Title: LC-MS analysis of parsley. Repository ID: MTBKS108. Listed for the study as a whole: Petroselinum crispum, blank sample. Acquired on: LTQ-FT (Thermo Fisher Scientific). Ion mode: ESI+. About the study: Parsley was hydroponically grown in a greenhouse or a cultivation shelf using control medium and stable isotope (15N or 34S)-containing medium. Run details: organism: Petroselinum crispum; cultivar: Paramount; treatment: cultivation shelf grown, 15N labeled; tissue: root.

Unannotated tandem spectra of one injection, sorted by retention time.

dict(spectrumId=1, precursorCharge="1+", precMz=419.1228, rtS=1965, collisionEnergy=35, mzs=[273.117, 287.135, 288.116], intensities=[68, 1000, 295])

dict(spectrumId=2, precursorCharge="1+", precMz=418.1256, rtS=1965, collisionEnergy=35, mzs=[286.131], intensities=[1000])

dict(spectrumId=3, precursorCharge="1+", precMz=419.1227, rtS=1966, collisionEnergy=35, mzs=[286.273, 287.155], intensities=[114, 1000])

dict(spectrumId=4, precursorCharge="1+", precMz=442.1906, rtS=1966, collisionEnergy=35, mzs=[319.764, 320.393, 321.033, 338.367, 339.044, 356.116, 374.199, 423.205, 425.115, 433.024], intensities=[54, 60, 474, 233, 1000, 99, 61, 62, 62, 61])

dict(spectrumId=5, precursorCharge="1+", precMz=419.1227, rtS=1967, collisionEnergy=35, mzs=[273.136, 287.081, 288.092], intensities=[76, 1000, 449])

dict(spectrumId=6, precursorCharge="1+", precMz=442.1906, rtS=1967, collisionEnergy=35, mzs=[320.174, 320.921, 338.901, 340.042, 425.304], intensities=[51, 330, 1000, 64, 124])

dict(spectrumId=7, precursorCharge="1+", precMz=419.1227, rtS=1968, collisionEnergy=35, mzs=[286.240, 287.143], intensities=[170, 1000])

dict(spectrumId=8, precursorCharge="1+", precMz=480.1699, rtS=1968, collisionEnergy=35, mzs=[327.364, 330.922, 347.315, 349.236, 379.384, 425.416, 433.389, 461.344, 462.387, 470.936], intensities=[100, 258, 268, 131, 173, 97, 96, 268, 1000, 178])

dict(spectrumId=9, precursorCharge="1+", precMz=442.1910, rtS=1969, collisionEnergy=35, mzs=[162.975, 320.026, 321.009, 338.336, 339.023, 356.325, 374.144, 423.257, 424.358, 425.223], intensities=[66, 47, 550, 276, 1000, 62, 57, 87, 94, 81])

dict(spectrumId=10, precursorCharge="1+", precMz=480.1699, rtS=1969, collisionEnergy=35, mzs=[300.858, 319.143, 333.347, 351.224, 445.156, 453.242, 462.502, 463.235, 471.447, 472.167], intensities=[357, 162, 266, 233, 214, 146, 866, 1000, 351, 194])

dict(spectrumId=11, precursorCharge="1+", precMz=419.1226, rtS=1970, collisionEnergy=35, mzs=[286.253, 287.162], intensities=[153, 1000])

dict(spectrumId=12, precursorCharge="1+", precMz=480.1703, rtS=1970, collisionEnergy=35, mzs=[169.098, 294.888, 300.753, 331.280, 403.033, 425.349, 435.302, 461.460, 463.225, 471.114], intensities=[571, 357, 704, 457, 922, 359, 418, 1000, 532, 767])

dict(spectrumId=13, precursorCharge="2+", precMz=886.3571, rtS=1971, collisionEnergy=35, mzs=[485.455, 507.220, 607.319, 615.544, 868.143, 932.577, 933.594, 1138.459, 1164.736, 1165.875], intensities=[373, 417, 533, 690, 1000, 300, 305, 313, 631, 601])

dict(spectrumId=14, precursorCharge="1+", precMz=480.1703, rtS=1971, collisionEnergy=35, mzs=[294.960, 330.902, 333.271, 348.891, 431.176, 437.222, 445.311, 462.685, 463.362, 471.879], intensities=[182, 347, 200, 240, 146, 246, 149, 903, 1000, 240])

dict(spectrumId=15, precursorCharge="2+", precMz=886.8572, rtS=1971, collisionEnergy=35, mzs=[485.470, 607.257, 615.472, 868.324, 933.612, 1139.490, 1147.799, 1164.744, 1165.773, 1287.346], intensities=[585, 726, 612, 978, 448, 603, 396, 345, 1000, 445])

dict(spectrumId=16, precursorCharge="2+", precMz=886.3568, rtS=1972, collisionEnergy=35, mzs=[485.313, 607.300, 615.386, 867.824, 868.512, 1138.446, 1139.465, 1164.817, 1165.822, 1286.617], intensities=[627, 678, 710, 755, 599, 509, 518, 1000, 632, 476])

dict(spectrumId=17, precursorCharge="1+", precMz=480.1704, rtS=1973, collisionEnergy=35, mzs=[330.858, 347.293, 375.056, 379.325, 389.342, 435.654, 443.445, 461.829, 462.654, 471.288], intensities=[831, 338, 270, 191, 155, 215, 172, 942, 1000, 444])

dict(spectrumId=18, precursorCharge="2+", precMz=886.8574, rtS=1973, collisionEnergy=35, mzs=[485.426, 507.207, 607.231, 615.406, 868.407, 933.558, 1139.541, 1164.730, 1165.693, 1287.621], intensities=[740, 367, 632, 699, 1000, 487, 528, 384, 900, 376])

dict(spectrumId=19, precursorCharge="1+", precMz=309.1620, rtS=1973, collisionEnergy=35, mzs=[217.229, 245.198, 263.219], intensities=[584, 1000, 125])

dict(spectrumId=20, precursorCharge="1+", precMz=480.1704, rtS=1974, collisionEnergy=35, mzs=[295.054, 300.835, 333.224, 351.184, 437.318, 443.821, 452.655, 462.429, 463.237, 471.542], intensities=[201, 280, 361, 198, 222, 184, 235, 865, 1000, 688])

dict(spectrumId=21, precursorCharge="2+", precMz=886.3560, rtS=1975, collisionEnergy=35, mzs=[485.464, 607.273, 615.503, 867.819, 868.611, 932.624, 933.654, 1138.587, 1164.722, 1165.632], intensities=[895, 757, 741, 1000, 748, 606, 625, 752, 990, 782])

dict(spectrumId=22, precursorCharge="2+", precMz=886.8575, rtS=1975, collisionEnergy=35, mzs=[485.426, 507.206, 607.265, 615.490, 868.289, 933.616, 1139.542, 1164.732, 1165.713, 1287.618], intensities=[589, 311, 642, 659, 859, 524, 502, 418, 1000, 316])

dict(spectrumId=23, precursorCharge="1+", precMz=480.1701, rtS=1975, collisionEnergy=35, mzs=[169.146, 311.227, 331.141, 347.175, 349.239, 379.429, 453.172, 461.352, 462.434, 471.303], intensities=[194, 128, 536, 183, 292, 168, 146, 613, 1000, 157])

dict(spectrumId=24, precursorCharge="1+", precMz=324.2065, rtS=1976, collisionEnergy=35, mzs=[268.202], intensities=[1000])

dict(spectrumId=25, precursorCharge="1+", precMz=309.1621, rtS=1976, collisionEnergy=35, mzs=[217.091, 245.115, 263.242], intensities=[569, 1000, 117])

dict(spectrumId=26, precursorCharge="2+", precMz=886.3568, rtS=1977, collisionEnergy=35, mzs=[485.510, 507.138, 607.321, 615.493, 867.840, 868.442, 1138.578, 1139.558, 1164.784, 1165.733], intensities=[538, 415, 853, 821, 809, 667, 465, 454, 749, 1000])

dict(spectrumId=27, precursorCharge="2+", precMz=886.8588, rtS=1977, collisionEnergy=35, mzs=[485.327, 507.207, 607.292, 615.526, 868.448, 933.629, 1139.554, 1164.758, 1165.740, 1287.505], intensities=[629, 348, 745, 531, 924, 462, 565, 334, 1000, 302])

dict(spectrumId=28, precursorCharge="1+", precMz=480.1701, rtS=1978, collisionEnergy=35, mzs=[169.081, 331.060, 347.249, 375.255, 379.283, 461.338, 462.300, 463.247, 470.889, 471.744], intensities=[305, 278, 1000, 331, 315, 845, 896, 257, 375, 425])

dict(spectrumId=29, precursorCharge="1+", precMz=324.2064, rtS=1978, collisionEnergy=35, mzs=[268.183], intensities=[1000])

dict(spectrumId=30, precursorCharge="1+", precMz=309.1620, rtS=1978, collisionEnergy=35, mzs=[217.175, 245.137, 263.146, 291.238], intensities=[551, 1000, 101, 52])

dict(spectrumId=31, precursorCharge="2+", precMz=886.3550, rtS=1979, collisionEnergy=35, mzs=[484.403, 485.356, 507.219, 607.313, 615.427, 867.824, 868.440, 1164.678, 1165.818, 1286.539], intensities=[324, 569, 392, 602, 572, 1000, 469, 580, 751, 361])

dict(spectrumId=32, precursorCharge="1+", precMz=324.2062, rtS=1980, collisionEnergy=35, mzs=[268.170], intensities=[1000])

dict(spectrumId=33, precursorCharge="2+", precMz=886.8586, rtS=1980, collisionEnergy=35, mzs=[485.418, 507.270, 606.567, 607.289, 615.541, 868.678, 933.663, 1139.585, 1165.713, 1287.541], intensities=[490, 417, 295, 395, 537, 687, 387, 461, 1000, 302])

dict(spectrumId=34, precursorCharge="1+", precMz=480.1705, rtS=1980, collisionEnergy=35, mzs=[295.231, 311.088, 330.994, 347.161, 349.248, 375.130, 379.222, 443.192, 461.348, 462.437], intensities=[186, 228, 339, 547, 155, 245, 347, 193, 372, 1000])

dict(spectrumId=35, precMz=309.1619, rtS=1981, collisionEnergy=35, mzs=[217.131, 245.128, 263.040, 291.196], intensities=[562, 1000, 112, 69])

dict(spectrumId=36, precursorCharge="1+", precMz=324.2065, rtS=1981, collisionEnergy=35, mzs=[268.169], intensities=[1000])

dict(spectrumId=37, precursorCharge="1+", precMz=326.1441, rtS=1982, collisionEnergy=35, mzs=[231.050, 248.952, 268.293, 269.216, 270.202, 273.115, 290.347, 291.007, 307.188, 308.244], intensities=[193, 158, 299, 1000, 130, 173, 131, 960, 105, 100])

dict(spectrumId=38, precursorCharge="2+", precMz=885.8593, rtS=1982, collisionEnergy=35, mzs=[485.313, 607.302, 615.446, 867.624, 868.566, 932.680, 933.570, 1138.483, 1164.876, 1165.832], intensities=[908, 707, 1000, 568, 533, 597, 591, 716, 794, 631])

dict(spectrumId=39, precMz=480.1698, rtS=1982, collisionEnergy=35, mzs=[330.814, 347.322, 379.216, 402.808, 443.077, 444.005, 461.279, 462.387, 463.133, 471.397], intensities=[254, 671, 294, 164, 187, 194, 546, 1000, 174, 256])

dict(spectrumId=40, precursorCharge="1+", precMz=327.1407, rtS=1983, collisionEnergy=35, mzs=[230.907, 231.967, 248.964, 250.996, 269.266, 272.981, 290.912, 292.024, 298.367, 309.221], intensities=[243, 43, 131, 99, 47, 153, 1000, 183, 74, 124])

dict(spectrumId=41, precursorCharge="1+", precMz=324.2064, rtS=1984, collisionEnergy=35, mzs=[268.182], intensities=[1000])

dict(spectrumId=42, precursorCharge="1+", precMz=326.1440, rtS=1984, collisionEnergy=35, mzs=[231.126, 249.084, 268.304, 269.214, 270.307, 273.163, 291.118, 307.241, 308.250], intensities=[198, 109, 295, 1000, 111, 166, 914, 67, 88])

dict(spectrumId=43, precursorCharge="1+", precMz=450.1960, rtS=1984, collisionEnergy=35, mzs=[145.078, 217.071, 235.030, 265.062, 295.033, 301.130, 431.228, 432.420, 433.134, 441.424], intensities=[632, 622, 1000, 222, 209, 268, 302, 481, 290, 244])

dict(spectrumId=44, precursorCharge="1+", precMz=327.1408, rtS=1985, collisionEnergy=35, mzs=[230.978, 248.970, 251.083, 269.208, 270.259, 272.973, 290.357, 290.997, 292.071, 309.253], intensities=[243, 162, 72, 76, 152, 183, 178, 1000, 164, 109])

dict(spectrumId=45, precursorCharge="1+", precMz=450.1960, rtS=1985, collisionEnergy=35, mzs=[145.049, 217.221, 234.863, 252.782, 258.853, 300.838, 317.232, 329.151, 415.398, 433.237], intensities=[979, 1000, 957, 437, 353, 646, 346, 324, 870, 864])

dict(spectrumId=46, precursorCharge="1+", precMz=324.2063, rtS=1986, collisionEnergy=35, mzs=[268.184], intensities=[1000])

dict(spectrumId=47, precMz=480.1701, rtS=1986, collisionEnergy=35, mzs=[311.115, 331.165, 347.327, 349.244, 379.251, 443.035, 461.351, 462.379, 463.069, 471.164], intensities=[293, 619, 295, 232, 244, 213, 1000, 651, 254, 439])

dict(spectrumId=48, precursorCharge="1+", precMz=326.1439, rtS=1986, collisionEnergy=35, mzs=[231.045, 248.975, 268.299, 269.210, 270.263, 273.002, 290.926, 307.264, 308.336], intensities=[180, 120, 252, 862, 116, 170, 1000, 63, 75])

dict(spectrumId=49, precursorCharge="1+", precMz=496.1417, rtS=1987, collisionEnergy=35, mzs=[145.178, 162.874, 303.093, 320.275, 320.975, 339.014, 356.229, 477.082, 478.245, 480.897], intensities=[189, 376, 124, 630, 1000, 383, 437, 137, 324, 115])

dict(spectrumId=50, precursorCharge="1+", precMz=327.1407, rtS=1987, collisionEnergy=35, mzs=[230.917, 249.004, 250.990, 269.216, 270.300, 273.118, 290.905, 291.981, 309.295], intensities=[183, 120, 58, 65, 104, 165, 1000, 101, 75])

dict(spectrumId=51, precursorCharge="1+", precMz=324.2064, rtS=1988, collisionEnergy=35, mzs=[268.144], intensities=[1000])

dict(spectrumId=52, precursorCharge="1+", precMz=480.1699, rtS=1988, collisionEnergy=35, mzs=[169.031, 231.022, 300.974, 330.995, 347.191, 379.395, 443.203, 461.288, 462.335, 471.662], intensities=[259, 199, 302, 592, 221, 289, 274, 833, 1000, 217])

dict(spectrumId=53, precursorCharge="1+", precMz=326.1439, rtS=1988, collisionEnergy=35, mzs=[231.015, 249.050, 268.280, 269.232, 270.293, 273.078, 290.923, 307.268, 308.171], intensities=[191, 126, 237, 873, 139, 171, 1000, 59, 41])

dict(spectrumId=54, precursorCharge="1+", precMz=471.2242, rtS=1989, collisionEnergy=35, mzs=[263.193, 349.154, 424.814, 425.433, 453.326], intensities=[1000, 113, 57, 136, 54])

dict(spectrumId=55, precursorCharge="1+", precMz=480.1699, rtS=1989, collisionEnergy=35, mzs=[169.055, 289.303, 319.069, 354.206, 437.241, 445.165, 462.382, 463.262, 466.382, 471.208], intensities=[123, 115, 134, 112, 151, 143, 422, 1000, 130, 173])

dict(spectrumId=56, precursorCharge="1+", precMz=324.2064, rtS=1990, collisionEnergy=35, mzs=[268.174], intensities=[1000])

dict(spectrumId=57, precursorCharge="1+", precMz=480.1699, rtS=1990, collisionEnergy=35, mzs=[300.891, 330.982, 347.311, 391.772, 435.298, 443.199, 461.373, 463.521, 470.848, 471.663], intensities=[302, 685, 309, 222, 202, 241, 1000, 214, 269, 255])

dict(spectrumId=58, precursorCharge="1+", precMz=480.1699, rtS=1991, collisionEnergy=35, mzs=[169.015, 300.791, 330.885, 332.054, 333.175, 401.066, 437.262, 450.249, 463.384, 471.674], intensities=[243, 333, 352, 127, 167, 209, 148, 118, 1000, 654])

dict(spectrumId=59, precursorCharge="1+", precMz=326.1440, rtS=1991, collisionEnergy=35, mzs=[230.963, 249.040, 268.265, 269.217, 270.226, 273.084, 290.900, 308.216], intensities=[207, 94, 201, 738, 97, 197, 1000, 46])

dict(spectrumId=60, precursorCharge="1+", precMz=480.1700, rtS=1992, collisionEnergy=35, mzs=[249.150, 258.870, 312.129, 330.989, 347.330, 349.132, 461.296, 470.699, 471.487, 473.532], intensities=[146, 177, 172, 419, 160, 223, 1000, 296, 341, 149])

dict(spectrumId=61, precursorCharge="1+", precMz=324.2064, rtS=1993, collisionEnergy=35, mzs=[268.196], intensities=[1000])

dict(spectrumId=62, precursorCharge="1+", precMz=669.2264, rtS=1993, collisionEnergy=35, mzs=[189.164, 207.070, 501.130, 539.250, 577.530, 622.803, 651.475, 659.814], intensities=[264, 1000, 87, 78, 68, 47, 49, 41])

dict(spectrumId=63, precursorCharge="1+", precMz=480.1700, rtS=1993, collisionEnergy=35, mzs=[169.133, 259.038, 294.892, 330.963, 332.033, 333.302, 437.292, 462.463, 463.158, 471.465], intensities=[142, 252, 187, 441, 122, 242, 112, 598, 1000, 237])

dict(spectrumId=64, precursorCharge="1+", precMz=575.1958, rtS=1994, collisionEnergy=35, mzs=[163.068, 201.122, 204.861, 219.160, 237.147, 399.227, 413.278, 548.895, 557.387], intensities=[149, 55, 67, 57, 1000, 106, 61, 41, 101])

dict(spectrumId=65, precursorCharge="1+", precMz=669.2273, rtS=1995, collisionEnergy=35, mzs=[189.077, 205.833, 207.069, 339.368, 501.283, 536.601, 549.402], intensities=[342, 121, 1000, 54, 54, 82, 42])

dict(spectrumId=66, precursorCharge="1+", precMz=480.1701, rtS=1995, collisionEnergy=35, mzs=[231.179, 311.184, 313.248, 330.935, 378.342, 461.275, 462.370, 463.002, 464.116, 471.203], intensities=[146, 190, 162, 256, 124, 1000, 656, 180, 151, 552])

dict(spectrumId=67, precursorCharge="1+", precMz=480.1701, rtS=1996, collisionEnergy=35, mzs=[168.950, 300.819, 333.376, 349.327, 444.139, 445.135, 461.767, 462.426, 463.144, 471.473], intensities=[130, 241, 131, 184, 141, 145, 177, 365, 1000, 296])

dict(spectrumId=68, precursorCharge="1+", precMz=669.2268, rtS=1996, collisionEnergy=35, mzs=[189.071, 206.128, 207.026, 339.272, 501.141, 651.277], intensities=[233, 75, 1000, 109, 52, 46])

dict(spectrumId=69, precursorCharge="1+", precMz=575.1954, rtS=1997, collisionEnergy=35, mzs=[163.098, 201.033, 237.077, 395.317, 399.150, 413.259, 556.513, 557.406], intensities=[120, 59, 1000, 49, 73, 44, 87, 63])

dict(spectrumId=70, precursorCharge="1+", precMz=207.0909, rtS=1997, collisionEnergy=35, mzs=[189.052], intensities=[1000])

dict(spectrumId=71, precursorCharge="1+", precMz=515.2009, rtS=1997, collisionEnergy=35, mzs=[189.164, 207.061, 337.213, 349.193, 384.883, 394.431, 453.295, 479.164, 497.306, 504.736], intensities=[434, 1000, 52, 70, 55, 50, 50, 76, 484, 59])

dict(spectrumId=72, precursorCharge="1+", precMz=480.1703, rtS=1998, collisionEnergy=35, mzs=[313.173, 331.146, 349.345, 443.153, 444.181, 461.403, 462.329, 462.954, 466.467, 471.049], intensities=[214, 499, 291, 262, 323, 1000, 555, 854, 829, 844])

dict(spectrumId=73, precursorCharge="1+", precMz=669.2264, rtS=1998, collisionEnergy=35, mzs=[189.071, 206.096, 207.116, 339.189, 536.046, 651.466], intensities=[246, 98, 1000, 77, 42, 63])

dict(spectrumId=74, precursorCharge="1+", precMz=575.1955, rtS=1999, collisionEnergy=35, mzs=[163.126, 201.170, 237.152, 399.057, 412.090, 445.394, 529.241, 556.826, 557.448], intensities=[65, 80, 1000, 89, 45, 56, 52, 68, 141])

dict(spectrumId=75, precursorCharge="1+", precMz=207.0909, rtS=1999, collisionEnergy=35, mzs=[189.054], intensities=[1000])

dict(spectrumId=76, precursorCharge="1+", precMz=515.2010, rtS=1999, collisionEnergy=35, mzs=[189.135, 207.171, 424.983, 449.473, 453.303, 484.769, 497.442, 505.947], intensities=[390, 1000, 42, 49, 64, 63, 383, 96])

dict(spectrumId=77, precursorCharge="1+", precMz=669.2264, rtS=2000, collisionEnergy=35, mzs=[189.021, 190.214, 207.070, 208.076, 339.233, 340.162, 501.353, 651.466], intensities=[115, 60, 1000, 140, 119, 49, 102, 71])

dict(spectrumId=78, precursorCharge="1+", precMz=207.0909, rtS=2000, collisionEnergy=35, mzs=[189.029], intensities=[1000])

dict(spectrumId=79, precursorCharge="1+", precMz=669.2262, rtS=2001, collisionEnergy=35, mzs=[189.126, 207.178, 339.331, 501.177, 610.550, 618.910, 651.093, 656.412], intensities=[334, 1000, 45, 102, 45, 50, 67, 52])

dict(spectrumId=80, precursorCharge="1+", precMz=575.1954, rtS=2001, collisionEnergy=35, mzs=[163.032, 207.063, 237.068, 345.312, 471.430, 556.603], intensities=[90, 53, 1000, 53, 43, 41])

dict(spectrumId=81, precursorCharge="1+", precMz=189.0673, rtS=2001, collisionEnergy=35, mzs=[145.025, 146.986], intensities=[108, 1000])

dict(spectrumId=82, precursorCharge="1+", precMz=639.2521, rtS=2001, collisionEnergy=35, mzs=[189.110, 206.147, 207.110, 311.274, 447.396, 509.406, 619.044, 620.430, 621.358], intensities=[427, 69, 1000, 53, 49, 80, 45, 60, 224])

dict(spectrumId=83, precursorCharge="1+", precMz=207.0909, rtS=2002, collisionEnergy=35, mzs=[189.031], intensities=[1000])

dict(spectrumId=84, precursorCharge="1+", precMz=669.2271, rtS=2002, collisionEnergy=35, mzs=[189.064, 206.087, 207.125, 303.159, 309.176, 339.292, 419.268, 501.344, 619.359, 651.504], intensities=[254, 49, 1000, 42, 52, 45, 46, 55, 47, 93])

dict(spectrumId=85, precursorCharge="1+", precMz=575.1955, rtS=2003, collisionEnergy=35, mzs=[163.049, 200.983, 219.127, 237.055, 399.321, 435.092, 445.429, 549.375, 557.396, 565.928], intensities=[68, 67, 65, 1000, 96, 103, 68, 112, 74, 136])

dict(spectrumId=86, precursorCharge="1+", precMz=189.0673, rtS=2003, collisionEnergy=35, mzs=[145.016, 146.940], intensities=[97, 1000])

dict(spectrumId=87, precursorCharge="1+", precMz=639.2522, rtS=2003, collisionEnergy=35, mzs=[188.218, 189.092, 206.248, 207.111, 237.022, 505.352, 509.270, 517.129, 620.672, 621.448], intensities=[60, 285, 139, 1000, 76, 120, 80, 66, 169, 157])

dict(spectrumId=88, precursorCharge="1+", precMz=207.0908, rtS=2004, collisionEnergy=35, mzs=[189.037], intensities=[1000])

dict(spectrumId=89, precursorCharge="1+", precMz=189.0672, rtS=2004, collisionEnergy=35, mzs=[145.098, 146.986], intensities=[105, 1000])

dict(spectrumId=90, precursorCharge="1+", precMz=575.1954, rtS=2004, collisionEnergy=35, mzs=[163.131, 201.168, 219.185, 237.108, 399.051, 459.456, 534.104, 549.708, 556.355, 557.483], intensities=[132, 76, 146, 1000, 150, 82, 140, 96, 81, 129])

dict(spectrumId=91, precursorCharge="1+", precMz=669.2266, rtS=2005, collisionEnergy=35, mzs=[189.089, 207.179, 369.161, 501.222, 539.202, 567.863, 591.153, 636.372, 651.173, 657.799], intensities=[442, 1000, 116, 117, 85, 125, 157, 85, 389, 156])

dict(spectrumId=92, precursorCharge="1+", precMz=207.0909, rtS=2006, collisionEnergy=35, mzs=[189.063], intensities=[1000])

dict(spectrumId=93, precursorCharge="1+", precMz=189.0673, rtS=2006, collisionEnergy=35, mzs=[145.035, 146.966], intensities=[102, 1000])

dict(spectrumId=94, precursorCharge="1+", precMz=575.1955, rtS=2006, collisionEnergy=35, mzs=[163.106, 200.954, 218.967, 237.142, 399.162, 453.431, 489.149, 535.871, 552.415, 557.355], intensities=[44, 50, 76, 1000, 115, 40, 61, 49, 67, 133])

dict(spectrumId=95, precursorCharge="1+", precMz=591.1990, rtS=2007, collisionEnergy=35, mzs=[189.128, 206.044, 207.151], intensities=[610, 66, 1000])

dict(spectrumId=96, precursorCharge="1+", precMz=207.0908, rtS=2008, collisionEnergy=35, mzs=[189.043], intensities=[1000])

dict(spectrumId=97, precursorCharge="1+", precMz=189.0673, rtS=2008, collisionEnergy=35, mzs=[145.100, 146.957], intensities=[105, 1000])

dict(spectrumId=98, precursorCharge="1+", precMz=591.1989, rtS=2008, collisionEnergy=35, mzs=[189.086, 206.258, 207.082, 573.421], intensities=[461, 76, 1000, 58])

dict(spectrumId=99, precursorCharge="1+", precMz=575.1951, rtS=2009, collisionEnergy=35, mzs=[163.019, 219.205, 237.033, 345.307, 347.325, 399.176, 413.275, 534.330, 556.583, 557.422], intensities=[236, 128, 1000, 55, 63, 103, 89, 72, 116, 87])

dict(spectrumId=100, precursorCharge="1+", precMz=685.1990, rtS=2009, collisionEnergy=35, mzs=[207.127, 469.384, 479.087, 511.232, 590.228, 609.386, 633.257, 662.405, 666.500, 667.438], intensities=[1000, 322, 468, 635, 363, 288, 309, 284, 405, 603])
